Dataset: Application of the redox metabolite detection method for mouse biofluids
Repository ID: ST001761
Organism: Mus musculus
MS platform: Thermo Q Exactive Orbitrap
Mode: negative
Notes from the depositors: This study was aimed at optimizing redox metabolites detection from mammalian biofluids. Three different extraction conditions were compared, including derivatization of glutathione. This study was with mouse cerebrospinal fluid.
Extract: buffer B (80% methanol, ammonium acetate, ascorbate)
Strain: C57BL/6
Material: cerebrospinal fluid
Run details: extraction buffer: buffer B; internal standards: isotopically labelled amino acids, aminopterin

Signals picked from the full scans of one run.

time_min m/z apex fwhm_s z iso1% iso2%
4.28 158.046 9.8e4 20 - - -
4.28 126.020 9.7e4 23 - - -
4.30 157.124 6.6e5 14 - - -
4.35 143.108 6.2e5 14 - - -
4.38 94.981 3.1e6 8 - - -
4.38 147.030 1.8e5 69 - - -
4.43 91.022 9.3e5 15 - - -
4.43 115.077 3.9e5 11 - - -
4.43 121.030 2.9e5 11 - - -
4.43 129.092 1.7e5 204 - - -
4.43 129.020 1.5e5 41 - - -
4.46 190.036 1.2e5 24 - - -
4.51 135.030 1.9e5 148 - - -
4.51 75.009 1.3e5 42 - - -
4.58 96.977 1.3e5 9 - - -
4.61 115.076 3.6e5 8 - - -
4.61 215.068 1.3e5 21 - - -
4.63 129.019 1.9e5 41 - - -
4.66 173.009 2.0e5 23 - - -
4.71 94.981 3.3e6 27 - - -
4.71 115.076 3.4e5 6 - - -
4.71 121.030 3.1e5 41 - - -
4.71 95.980 1.9e5 39 - - -
4.73 186.041 3.4e5 21 1 7 -
4.73 202.036 2.1e5 23 - - -
4.76 213.041 9.6e4 20 - - -
4.76 130.051 9.1e4 30 - - -
4.78 76.970 3.2e5 136 - - -
4.81 115.076 3.9e5 9 - - -
4.86 115.004 3.0e5 27 - - -
4.91 89.024 1.2e6 6 - - -
4.91 103.040 1.3e5 56 - - -
4.93 174.099 7.0e5 20 - - -
4.93 100.986 2.3e5 30 - - -
4.93 164.072 1.0e5 20 - - -
4.96 91.022 9.2e5 38 - - -
4.96 111.020 2.2e5 23 - - -
4.98 89.024 6.0e6 6 - - -
4.98 96.977 1.1e5 6 - - -
5.01 135.971 1.0e6 27 - - -
